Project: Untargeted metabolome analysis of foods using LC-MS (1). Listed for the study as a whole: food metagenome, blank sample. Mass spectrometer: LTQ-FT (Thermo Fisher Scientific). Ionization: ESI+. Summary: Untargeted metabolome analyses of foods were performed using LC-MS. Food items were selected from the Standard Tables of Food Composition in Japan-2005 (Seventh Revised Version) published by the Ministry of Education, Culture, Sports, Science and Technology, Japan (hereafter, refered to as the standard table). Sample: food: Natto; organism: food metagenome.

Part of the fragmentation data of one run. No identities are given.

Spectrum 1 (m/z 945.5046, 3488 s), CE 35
815.5076 : 100
814.4597 : 98
615.3578 : 85
616.3160 : 84
457.3713 : 82
824.0203 : 79
421.5034 : 74
880.0137 : 68
597.3375 : 64
439.3537 : 50
684.3713 : 48
458.2383 : 47
440.4034 : 44
598.3625 : 43
422.4676 : 38
589.2134 : 33
767.5828 : 29
716.5894 : 27
579.2462 : 26
764.9339 : 25
715.4964 : 25
571.5275 : 25
766.4578 : 23
928.4217 : 23
833.4849 : 23
554.5128 : 22
702.4390 : 21
813.8137 : 20

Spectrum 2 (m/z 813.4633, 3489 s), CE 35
615.3208 : 100
457.3522 : 61
439.3334 : 52
597.4002 : 35
421.4006 : 24
633.1187 : 16
596.2964 : 5
651.0938 : 5
681.3179 : 5
379.2975 : 5
796.5123 : 5
794.9984 : 3
579.3354 : 3
674.1754 : 3
594.2960 : 3
487.5446 : 3
399.2169 : 3
431.4816 : 3
374.3664 : 3
263.0758 : 3
493.3983 : 3
795.7130 : 2
715.3973 : 2
696.2918 : 2
567.4019 : 2
351.2191 : 2
320.7738 : 2
786.3087 : 2

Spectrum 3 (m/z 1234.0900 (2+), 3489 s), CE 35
1991.3591 : 100
1960.8370 : 25
1933.6527 : 19
1980.6063 : 17
1966.1239 : 16
1989.5819 : 12
1995.0310 : 8
1958.8624 : 8
1916.8925 : 8
1977.6486 : 5
1998.7200 : 5
1984.5261 : 3
1937.9489 : 3
1936.1549 : 3
1970.1326 : 3
1955.2057 : 2
1947.6456 : 2

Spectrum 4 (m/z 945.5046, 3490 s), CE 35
814.4200 : 100
880.4433 : 82
767.9088 : 62
767.1529 : 61
824.1107 : 42
667.5763 : 38
815.4250 : 32
710.3739 : 27
754.0310 : 19
715.4227 : 18
832.7656 : 18
421.4294 : 17
928.5799 : 16
902.2515 : 15
684.4063 : 13
615.4115 : 13
796.4955 : 13
745.0919 : 11
702.5982 : 11
700.8675 : 11
787.1563 : 10
701.5297 : 10
781.5224 : 10
792.6997 : 10
686.5864 : 9
656.4047 : 9
828.7968 : 8
668.4412 : 8

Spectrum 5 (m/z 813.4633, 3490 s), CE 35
615.3356 : 100
616.2817 : 70
439.1982 : 54
457.4825 : 37
598.3040 : 34
633.0494 : 33
458.4448 : 33
682.5727 : 32
422.4819 : 30
699.2691 : 29
683.3220 : 27
570.3828 : 27
440.3467 : 25
748.5650 : 25
597.3945 : 24
737.6412 : 24
767.2188 : 23
795.9700 : 18
595.9068 : 16
796.6348 : 15
769.4068 : 12
638.3311 : 11
535.2805 : 11
525.4469 : 11
590.0628 : 10
665.5095 : 10
755.2588 : 10
795.2237 : 10

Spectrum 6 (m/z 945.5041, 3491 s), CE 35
814.6185 : 100
823.8176 : 57
880.4094 : 41
767.4346 : 38
710.4861 : 29
913.3414 : 25
815.4339 : 25
684.2401 : 24
810.0101 : 20
759.4346 : 19
616.4612 : 18
928.3969 : 16
753.3353 : 15
715.5679 : 15
701.3907 : 14
927.4606 : 14
654.6660 : 13
739.2004 : 13
825.3915 : 12
716.3217 : 11
896.5113 : 11
846.3803 : 11
869.3376 : 11
769.3683 : 11
440.3316 : 10
471.7088 : 10
746.1154 : 10
907.9973 : 10

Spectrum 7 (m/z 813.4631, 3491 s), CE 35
683.3332 : 100
682.4058 : 76
796.4670 : 56
672.1828 : 52
439.3708 : 50
616.3212 : 42
471.3409 : 42
735.3759 : 36
553.2320 : 34
409.3673 : 34
421.2852 : 33
633.1965 : 32
668.6231 : 29
570.5737 : 28
615.4850 : 27
756.2189 : 26
398.9069 : 25
580.4603 : 24
586.2410 : 21
440.3895 : 20
795.7305 : 20
344.0605 : 20
459.2443 : 19
649.5076 : 18
595.5964 : 18
594.5574 : 18
474.7944 : 16
648.3769 : 16

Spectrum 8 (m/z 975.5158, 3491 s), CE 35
844.5355 : 100
712.5876 : 87
730.4633 : 75
843.5165 : 68
713.4612 : 53
586.3453 : 37
602.6741 : 34
731.3561 : 32
819.2201 : 30
825.3115 : 26
955.2332 : 25
899.7496 : 25
826.6898 : 22
867.4708 : 20
892.4651 : 20
431.1636 : 19
860.6303 : 18
808.9692 : 17
559.3505 : 16
610.2037 : 15
957.4785 : 15
554.0655 : 14
939.2618 : 14
886.9988 : 14
421.6719 : 13
846.9749 : 13
681.5568 : 13
468.1841 : 12

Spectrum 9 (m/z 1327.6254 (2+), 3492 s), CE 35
1956.9210 : 100
1986.4119 : 65
1949.4835 : 48
1896.1049 : 45
1977.8663 : 31
1997.1212 : 18
1914.5699 : 16
1975.4163 : 15
1990.1956 : 12
1994.3014 : 11
1929.7424 : 11
1980.0043 : 10
1963.3344 : 7
1969.9906 : 7
1952.7758 : 6
1889.8636 : 6
1919.4104 : 5
1860.4260 : 5
940.9957 : 4
1967.1422 : 4
1451.6173 : 4
1669.6915 : 4
1940.2374 : 4
1855.1508 : 3
1813.2068 : 3
1955.8051 : 3
1001.9081 : 3
1988.2994 : 3

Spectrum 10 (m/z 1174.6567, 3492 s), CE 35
930.5050 : 100
1043.4666 : 99
912.4640 : 72
1025.4872 : 70
712.5436 : 30
726.2941 : 25
744.2922 : 17
859.5787 : 15
1156.5459 : 15
878.3462 : 12
719.4678 : 9
613.3077 : 7
581.5580 : 7
1138.5978 : 7
631.3143 : 6
698.1194 : 6
730.4617 : 6
765.2053 : 6
1007.3809 : 5
1015.5282 : 5
843.4388 : 4
737.2127 : 4
579.3831 : 4
832.4415 : 4
998.4570 : 4
997.5590 : 4
850.3805 : 4
894.6490 : 4

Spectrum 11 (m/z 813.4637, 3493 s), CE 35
439.2471 : 100
786.1646 : 89
458.3564 : 84
796.1797 : 60
634.1023 : 55
625.6990 : 52
598.2023 : 48
615.3781 : 43
440.3029 : 40
478.7936 : 39
632.8124 : 39
437.3333 : 33
616.4255 : 33
552.0836 : 31
537.6390 : 29
612.9943 : 28
314.3610 : 28
594.2980 : 24
488.5668 : 23
683.3815 : 20
597.0981 : 20
764.8208 : 19
302.0856 : 18
244.8087 : 17
367.3799 : 16
581.9531 : 16
440.9493 : 13
767.3044 : 12

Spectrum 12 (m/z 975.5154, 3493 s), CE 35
819.8008 : 100
957.8074 : 92
958.4786 : 90
713.7269 : 83
843.7524 : 76
730.4323 : 73
844.5730 : 66
712.8520 : 63
557.1445 : 60
862.2845 : 56
817.4041 : 53
761.7071 : 50
812.9336 : 43
460.9466 : 41
699.4163 : 38
948.6135 : 38
842.8140 : 36
663.4415 : 35
792.6708 : 34
698.2521 : 31
826.4871 : 30
828.1708 : 30
706.1447 : 29
474.1766 : 28
779.7448 : 28
849.4290 : 27
680.5528 : 26
604.4303 : 25

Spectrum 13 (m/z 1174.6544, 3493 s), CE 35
1043.5825 : 100
930.5006 : 74
912.3895 : 67
1025.5457 : 58
726.3611 : 33
712.4624 : 22
744.3725 : 18
1156.5593 : 18
859.5702 : 11
894.3542 : 10
878.3925 : 8
719.3044 : 8
612.8990 : 8
843.1604 : 7
581.6361 : 7
579.3339 : 6
1138.6155 : 6
765.3607 : 6
1007.6008 : 6
730.4218 : 5
884.2269 : 5
708.1826 : 5
737.4093 : 5
613.5410 : 5
783.5421 : 4
698.3253 : 4
832.3413 : 4
537.4026 : 4

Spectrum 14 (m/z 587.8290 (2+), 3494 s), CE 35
744.3520 : 100
712.4582 : 85
930.4979 : 51
431.2573 : 46
463.1352 : 43
1043.4751 : 21
300.0652 : 15
522.1767 : 14
569.4361 : 9
435.2216 : 9
726.4062 : 8
631.3799 : 8
544.3464 : 7
245.1834 : 6
912.3721 : 5
615.5143 : 4
578.7266 : 3
859.5776 : 3
708.3969 : 3
316.2387 : 2
551.3844 : 2
560.2720 : 2

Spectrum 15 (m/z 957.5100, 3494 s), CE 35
440.3014 : 100
792.6778 : 93
826.5156 : 89
886.1356 : 83
939.3877 : 81
844.5859 : 74
843.6823 : 72
943.6003 : 69
870.1872 : 56
744.4510 : 56
940.5781 : 52
451.4664 : 52
485.3695 : 49
859.9932 : 49
913.4907 : 48
861.1268 : 37
646.0491 : 36
676.3261 : 34
522.4592 : 33
790.4151 : 30
689.4971 : 28
514.1328 : 26
541.1174 : 26
836.0515 : 25
762.2311 : 24
742.1074 : 21
825.5750 : 20
858.5892 : 20

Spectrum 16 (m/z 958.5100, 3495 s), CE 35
827.5944 : 100
879.4428 : 86
892.4031 : 78
704.2240 : 60
845.3817 : 47
836.1046 : 44
641.3221 : 43
872.0893 : 41
697.2593 : 38
821.9028 : 31
781.5287 : 31
368.4295 : 28
912.9941 : 27
777.8891 : 27
423.2676 : 27
785.7689 : 26
775.2955 : 26
687.2130 : 23
549.7123 : 23
581.2764 : 22
920.4175 : 22
809.1501 : 21
841.3289 : 20
902.0632 : 18
695.6378 : 17
793.6570 : 17
832.9998 : 16
673.4138 : 15

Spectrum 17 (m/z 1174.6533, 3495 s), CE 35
1043.5237 : 100
930.4351 : 78
912.4668 : 68
1025.5073 : 56
726.3441 : 36
744.5168 : 21
712.3511 : 20
1156.5947 : 17
859.4745 : 15
1138.6987 : 12
719.3289 : 12
765.3504 : 11
974.3480 : 8
878.6512 : 8
894.4498 : 8
730.4651 : 6
843.5325 : 6
581.3470 : 6
612.6849 : 6
1007.4336 : 5
860.3677 : 5
613.4126 : 4
631.4255 : 4
680.1443 : 4
737.5410 : 4
747.3817 : 4
857.5529 : 4
1015.4626 : 4

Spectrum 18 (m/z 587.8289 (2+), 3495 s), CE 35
744.3488 : 100
712.4158 : 73
431.2404 : 51
930.4385 : 50
463.1293 : 45
1043.4723 : 19
522.2446 : 18
569.3061 : 14
726.4285 : 11
245.0786 : 7
435.2772 : 7
631.3481 : 6
912.3522 : 6
300.0939 : 6
544.3500 : 5
316.1562 : 3
272.2027 : 3
531.0021 : 2
843.2728 : 2
492.5392 : 2
263.0493 : 2

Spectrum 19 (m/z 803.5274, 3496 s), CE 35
672.2936 : 100
559.3067 : 82
460.2979 : 26
785.3554 : 10
347.1686 : 5
644.4990 : 2

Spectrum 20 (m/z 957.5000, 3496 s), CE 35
939.1597 : 100
934.2358 : 43
584.5176 : 31
737.4799 : 26
573.3605 : 24
885.7289 : 23
512.4761 : 23
762.4070 : 22
869.6184 : 21
836.5025 : 21
841.2762 : 21
892.1352 : 20
660.7034 : 20
820.7269 : 19
707.4432 : 19
897.9315 : 19
912.6256 : 18
807.5681 : 16
661.7235 : 15
774.5267 : 15
895.7728 : 14
712.1570 : 13
566.6230 : 12
913.5361 : 12
830.5045 : 11
792.6634 : 10
797.7521 : 10
721.6245 : 9

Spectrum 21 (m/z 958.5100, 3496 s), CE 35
783.0217 : 100
788.1508 : 97
947.4051 : 76
904.8694 : 75
890.3715 : 69
694.5750 : 68
885.7375 : 66
922.5630 : 58
766.4439 : 54
530.5436 : 53
552.3489 : 51
512.4446 : 50
572.7695 : 50
631.2732 : 50
809.4421 : 45
859.4761 : 44
843.4510 : 40
713.5812 : 39
691.4589 : 36
838.4349 : 29
765.4046 : 27
414.3890 : 26
560.0518 : 25
600.5112 : 22
914.4827 : 19
455.5541 : 19
682.3023 : 18
588.2000 : 16

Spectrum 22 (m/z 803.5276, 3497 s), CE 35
672.2936 : 100
559.2663 : 79
460.2740 : 26
785.5760 : 9
347.2424 : 7
644.3588 : 5
784.8885 : 4
329.3278 : 2

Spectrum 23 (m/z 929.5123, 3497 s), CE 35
668.1688 : 100
816.2126 : 93
912.0895 : 47
808.6370 : 39
551.5223 : 38
563.5497 : 31
806.7966 : 25
824.8442 : 25
904.5885 : 24
492.9305 : 23
814.5856 : 21
645.3284 : 20
845.7159 : 19
349.0475 : 19
365.3309 : 16
616.1830 : 15
859.5671 : 14
895.6097 : 14
599.3900 : 13
779.7208 : 13
912.8976 : 13
453.2438 : 13
916.7010 : 13
396.0403 : 12
488.4449 : 11
670.3521 : 10
882.9881 : 10
586.2501 : 9

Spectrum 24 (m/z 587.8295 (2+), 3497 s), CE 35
744.3167 : 100
712.5444 : 74
431.2744 : 53
930.3848 : 42
463.2414 : 41
569.5157 : 19
522.2098 : 17
1043.5698 : 15
726.5862 : 14
631.2562 : 13
300.1348 : 11
814.5204 : 11
244.9295 : 10
544.3516 : 10
570.4005 : 9
453.1466 : 7
560.4316 : 7
579.2119 : 6
552.7398 : 6
912.3882 : 6
435.2456 : 6
457.1821 : 6
522.9864 : 5
815.3798 : 5
974.4216 : 5
259.4395 : 5
487.3378 : 5
485.6127 : 5

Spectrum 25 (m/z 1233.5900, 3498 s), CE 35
1188.9620 : 100
987.7871 : 75
949.9937 : 59
1009.5879 : 48
877.7117 : 44
970.9756 : 40
1000.8142 : 39
1092.2854 : 39
937.9750 : 38
1215.7629 : 31
731.1473 : 26
538.2593 : 19
659.3091 : 17
743.6499 : 17
640.6652 : 15
1086.8956 : 14
925.9119 : 12

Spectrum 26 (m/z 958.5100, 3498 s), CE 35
827.4455 : 100
779.3857 : 53
581.0800 : 47
822.0291 : 46
944.7684 : 45
808.0141 : 33
811.4112 : 30
926.8832 : 28
826.4611 : 28
852.5945 : 26
940.5472 : 23
801.4247 : 23
913.4338 : 22
695.3933 : 21
614.5588 : 21
714.3362 : 20
880.8392 : 20
925.5637 : 19
860.7571 : 18
710.5363 : 17
906.7740 : 17
698.0582 : 16
777.1187 : 16
622.9119 : 15
841.9175 : 15
793.0818 : 15
845.6209 : 13
699.5689 : 13

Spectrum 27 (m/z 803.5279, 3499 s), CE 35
672.3056 : 100
559.2834 : 80
460.1770 : 26
785.3790 : 10
347.1761 : 8
644.3932 : 4
531.3826 : 3

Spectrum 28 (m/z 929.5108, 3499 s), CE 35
862.3712 : 100
628.0572 : 51
744.7446 : 51
685.4251 : 48
893.7866 : 45
912.2188 : 37
815.8433 : 35
864.1435 : 33
650.6920 : 33
881.3348 : 31
819.0266 : 30
872.3840 : 29
607.5526 : 27
797.5010 : 26
813.4670 : 26
578.1386 : 24
911.5867 : 23
746.3743 : 22
817.7050 : 22
798.5441 : 21
781.1182 : 21
493.3997 : 21
452.6840 : 20
594.2664 : 19
768.0114 : 19
600.5239 : 18
736.4219 : 17
780.2404 : 17

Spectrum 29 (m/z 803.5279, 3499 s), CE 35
672.3364 : 100
559.2936 : 82
673.4114 : 53
560.4122 : 33
460.3035 : 29
785.3751 : 11
347.1305 : 8
461.3561 : 7
786.4607 : 6
644.3636 : 4
329.3268 : 3
654.0986 : 3
531.2224 : 2
319.0961 : 2

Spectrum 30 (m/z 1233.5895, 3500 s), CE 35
1072.8723 : 100
1003.0325 : 84
1189.1179 : 78
1166.8683 : 65
751.9396 : 65
888.5297 : 57
1189.9211 : 44
1023.5120 : 40
1215.2854 : 37
1143.5613 : 36
1100.5931 : 36
585.3125 : 34
1033.6232 : 26
1117.4204 : 24
1128.6676 : 23
1115.6406 : 23
1155.0657 : 22
980.4728 : 20
1220.3206 : 20
905.4456 : 20
520.2806 : 20
761.1364 : 17
840.0248 : 16
953.9583 : 16
367.3216 : 15
1101.5579 : 15
1087.3878 : 14
472.8380 : 14

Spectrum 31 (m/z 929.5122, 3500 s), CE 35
884.2508 : 100
816.1898 : 40
766.7943 : 30
858.5823 : 28
433.3774 : 27
645.3405 : 25
894.3141 : 21
684.3142 : 20
911.5370 : 17
504.5095 : 17
796.5862 : 16
683.4711 : 15
815.0264 : 15
817.3578 : 13
563.8511 : 11
666.8945 : 10
717.5411 : 9
636.2136 : 9
797.6790 : 9
396.4424 : 8
743.8234 : 7
472.3635 : 7
778.6357 : 6
737.4973 : 6
767.8756 : 5
428.3144 : 5
665.6056 : 4

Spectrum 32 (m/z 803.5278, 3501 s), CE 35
672.3116 : 100
559.3209 : 85
673.3469 : 40
560.3810 : 25
460.2400 : 25
785.3738 : 11
461.2596 : 7
347.1516 : 7
786.3326 : 6
644.3463 : 5
645.3121 : 2

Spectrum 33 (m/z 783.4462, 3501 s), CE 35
521.2662 : 100
493.2717 : 70
374.0285 : 25
263.2781 : 25
408.2238 : 23
410.0706 : 18
670.0623 : 14
618.2977 : 12
624.4473 : 11
590.5318 : 10
652.2383 : 9
254.8211 : 9
476.4172 : 8
328.8195 : 7
573.4642 : 7
457.2991 : 7
362.7427 : 7
414.4058 : 6
471.4797 : 6
665.3323 : 5
668.0112 : 5
346.1981 : 5
739.7420 : 4
755.2465 : 4
557.3198 : 4
245.2637 : 3
477.2013 : 3
511.3069 : 3

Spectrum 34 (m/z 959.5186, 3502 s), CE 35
941.4072 : 100
641.4166 : 73
677.7593 : 67
862.7775 : 63
877.3226 : 57
836.0221 : 54
944.0366 : 48
761.1021 : 43
903.2241 : 38
938.8146 : 36
940.2701 : 35
602.1339 : 35
826.7390 : 33
828.6765 : 33
915.8062 : 32
808.3204 : 31
632.4229 : 31
356.2739 : 31
758.1324 : 30
913.3389 : 29
924.6051 : 29
942.3486 : 26
934.1841 : 26
708.4545 : 25
844.6995 : 25
812.1008 : 24
751.7515 : 23
846.5212 : 23

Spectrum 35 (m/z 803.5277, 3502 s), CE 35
672.3536 : 100
559.2993 : 73
673.3567 : 54
560.3889 : 37
460.2104 : 29
461.3283 : 11
785.3425 : 9
786.5062 : 8
347.1068 : 7
644.3740 : 4
645.4501 : 3

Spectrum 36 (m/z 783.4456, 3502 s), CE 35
521.3260 : 100
493.3384 : 69
374.1952 : 23
408.1669 : 20
329.1924 : 17
618.2908 : 15
263.1402 : 14
476.3073 : 12
410.3284 : 12
557.2147 : 12
765.3170 : 9
520.7041 : 8
652.4961 : 8
489.3174 : 7
363.1585 : 5
669.6896 : 3
624.4504 : 2
301.2330 : 2
244.8002 : 2

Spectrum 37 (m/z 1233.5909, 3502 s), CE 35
1188.3342 : 100
1049.2454 : 62
1119.5623 : 55
678.3464 : 47
1114.2344 : 46
1113.4775 : 43
733.7446 : 43
919.0725 : 43
1099.6816 : 42
988.1141 : 40
1167.8008 : 40
945.7117 : 39
583.5677 : 37
986.2408 : 33
1031.0913 : 32
415.4661 : 29
975.2290 : 29
609.4265 : 28
1021.6230 : 27
1101.3230 : 26
1004.7766 : 25
957.3971 : 25
1029.0620 : 25
1215.5928 : 24
1003.0928 : 23
1096.7549 : 21
905.2443 : 21
939.3876 : 20

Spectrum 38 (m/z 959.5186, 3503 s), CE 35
828.5120 : 100
941.6342 : 62
714.7175 : 49
894.7005 : 44
942.4975 : 43
778.6437 : 38
903.4799 : 33
696.3707 : 32
847.5316 : 32
829.8165 : 31
933.0977 : 31
811.4097 : 29
817.3953 : 29
855.6234 : 27
800.5121 : 26
937.6166 : 26
924.5369 : 25
688.6934 : 24
480.5792 : 23
867.8675 : 22
914.4965 : 20
916.6059 : 19
672.0637 : 19
850.3103 : 19
665.4334 : 18
750.4985 : 18
596.5700 : 17
766.6921 : 17

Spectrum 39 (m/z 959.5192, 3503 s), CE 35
846.6952 : 100
728.5158 : 68
921.0555 : 53
510.5083 : 50
740.3845 : 43
871.3015 : 43
827.4650 : 41
941.6974 : 39
736.8445 : 37
483.4434 : 33
950.4475 : 32
812.6981 : 32
886.4236 : 32
941.0418 : 31
828.2828 : 30
918.9332 : 28
682.7003 : 26
899.5024 : 25
819.5020 : 24
936.2795 : 23
715.3559 : 22
642.3019 : 21
613.4909 : 21
847.4825 : 20
946.6642 : 20
503.4089 : 18
297.2217 : 18
295.0133 : 16

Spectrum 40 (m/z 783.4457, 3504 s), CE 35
521.2101 : 100
493.2567 : 55
374.2147 : 21
408.2062 : 18
329.0917 : 17
618.3081 : 14
476.4039 : 9
410.3487 : 9
263.2246 : 8
363.2741 : 6
765.4531 : 6
557.4091 : 6
267.0843 : 6
652.4670 : 6
294.9426 : 5
261.1393 : 5
436.2475 : 4
636.9865 : 4
477.7960 : 3
523.4701 : 3
301.2105 : 3
755.4934 : 3
688.7635 : 3
724.6721 : 2
651.3204 : 2
590.7275 : 2

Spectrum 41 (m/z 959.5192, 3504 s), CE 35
847.6463 : 100
811.4651 : 99
828.5036 : 80
943.7315 : 72
942.6242 : 61
846.6684 : 60
820.2144 : 53
941.5090 : 47
716.4077 : 40
765.3384 : 39
901.9146 : 39
890.0162 : 37
571.6386 : 36
896.6925 : 32
681.8230 : 31
665.3277 : 30
908.3370 : 30
614.4571 : 28
533.7040 : 27
771.5331 : 25
868.2388 : 25
714.3940 : 22
678.3487 : 22
600.5290 : 22
898.5563 : 22
930.8819 : 22
415.3986 : 22
844.5396 : 21

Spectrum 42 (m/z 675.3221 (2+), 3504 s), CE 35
543.3845 : 100
430.2608 : 35
396.1750 : 31
657.5687 : 25
656.4936 : 17
515.5104 : 17
412.2646 : 11
665.8839 : 11
542.5903 : 10
546.0611 : 10
629.5773 : 9
714.8746 : 9
712.1801 : 9
1310.4442 : 8
833.0278 : 8
666.6249 : 8
889.5912 : 8
544.4716 : 7
552.5184 : 7
445.4901 : 7
509.4373 : 7
612.8245 : 6
261.3815 : 6
776.1069 : 6
633.1265 : 6
1098.4832 : 5
510.2139 : 5
444.3636 : 5

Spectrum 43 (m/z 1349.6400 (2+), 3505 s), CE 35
1998.6409 : 100
1977.4044 : 77
1952.2018 : 66
1886.9440 : 45
1954.4694 : 45
1986.6135 : 31
1943.9562 : 25
1899.6292 : 22
1957.6652 : 20
1990.7498 : 20
1930.2892 : 18
1994.8158 : 12
1871.3549 : 11
1895.4075 : 10
1983.5916 : 9
1960.9462 : 9
1936.9357 : 8
1754.4266 : 8
1314.9889 : 7
1921.9465 : 7
1191.4611 : 6
1982.1243 : 5
1884.0134 : 5
1966.8998 : 5
1261.1353 : 5
1975.2194 : 4
1234.8040 : 4
1919.7976 : 4

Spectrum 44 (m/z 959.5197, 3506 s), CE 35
828.5109 : 100
829.5584 : 45
568.2505 : 44
929.1216 : 39
927.8105 : 39
696.4920 : 36
682.3522 : 35
869.4284 : 34
894.4344 : 32
715.4295 : 31
714.6452 : 30
929.7653 : 28
941.9341 : 28
814.2923 : 27
697.3672 : 20
709.4401 : 19
799.7643 : 19
674.5402 : 18
845.4470 : 17
868.2839 : 15
621.5590 : 14
719.4991 : 14
657.0342 : 14
776.2945 : 14
916.6023 : 13
566.8900 : 13
716.6115 : 12
464.9351 : 11

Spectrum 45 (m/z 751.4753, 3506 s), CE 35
620.3081 : 100
521.2990 : 18
592.3339 : 17
733.4411 : 14
507.1768 : 11
575.2628 : 6
473.1686 : 5
493.0375 : 4
374.2880 : 4
408.2097 : 4
493.6807 : 3

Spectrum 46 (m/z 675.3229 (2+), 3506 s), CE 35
543.3599 : 100
631.3181 : 46
544.3508 : 43
889.6096 : 33
430.4155 : 27
643.5700 : 24
873.4688 : 19
766.6127 : 17
657.5550 : 17
656.2120 : 15
898.6523 : 14
945.7160 : 13
628.2320 : 12
585.1376 : 12
444.2668 : 12
431.3022 : 11
559.0743 : 11
696.4172 : 10
525.4343 : 10
557.5560 : 10
395.9888 : 9
561.4352 : 9
261.0351 : 9
892.0955 : 9
496.2772 : 9
854.0572 : 8
574.6636 : 8
827.4730 : 8

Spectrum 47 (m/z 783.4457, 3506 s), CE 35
522.2635 : 100
521.1680 : 100
493.2246 : 85
494.3535 : 67
374.1387 : 24
375.0657 : 22
618.5693 : 18
411.2330 : 18
766.3631 : 16
619.4776 : 16
263.1696 : 15
652.9420 : 14
408.2150 : 14
410.3748 : 12
295.0489 : 12
329.1736 : 10
409.1558 : 10
476.2083 : 8
363.2687 : 8
617.7421 : 7
376.3583 : 6
765.0287 : 6
330.2384 : 5
477.3915 : 5
653.6225 : 5
558.2841 : 5
557.2278 : 4
590.2639 : 4

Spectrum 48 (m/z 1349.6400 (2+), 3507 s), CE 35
1949.7911 : 100
1996.0399 : 65
1996.9237 : 39
1964.1434 : 35
1944.7760 : 23
1981.7009 : 17
1986.1127 : 13
1956.0046 : 12
1835.1788 : 8
1952.2140 : 6
1992.1703 : 4
1995.0511 : 4
1971.2843 : 4
1912.4000 : 4
1989.6418 : 4
1966.4047 : 3
1926.8254 : 3
1936.8690 : 2
1890.8904 : 2

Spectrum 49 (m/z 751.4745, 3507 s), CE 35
620.3609 : 100
592.3822 : 15
521.2706 : 15
733.4282 : 10
493.3909 : 8
507.1500 : 7
575.3419 : 6
473.3145 : 3
374.2023 : 3
408.1655 : 3
476.2759 : 2

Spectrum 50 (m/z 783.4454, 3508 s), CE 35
522.3143 : 100
521.0958 : 79
493.3734 : 51
408.2147 : 35
494.2839 : 28
766.5359 : 24
329.1882 : 21
263.1553 : 17
409.4495 : 14
374.2078 : 13
375.2137 : 12
506.3477 : 11
366.3049 : 10
558.2443 : 10
768.2439 : 10
652.7963 : 10
640.5482 : 9
524.2692 : 9
754.5563 : 8
294.9515 : 8
775.8284 : 8
557.4946 : 8
765.3502 : 7
330.3286 : 7
671.7339 : 6
739.4996 : 6
653.5228 : 5
543.4706 : 5

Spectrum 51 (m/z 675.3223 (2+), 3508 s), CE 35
543.3728 : 100
430.3691 : 32
657.4934 : 29
656.4196 : 27
542.7360 : 23
544.4409 : 21
396.3149 : 16
631.1315 : 15
653.9958 : 15
665.9169 : 14
444.3467 : 13
782.9944 : 13
557.5558 : 12
754.6144 : 11
872.7275 : 10
562.3848 : 10
509.4042 : 9
331.1376 : 9
629.3030 : 9
731.2974 : 9
889.1406 : 8
513.4022 : 8
410.0273 : 8
881.8959 : 8
260.9908 : 7
561.3786 : 7
384.3107 : 7
851.0534 : 7
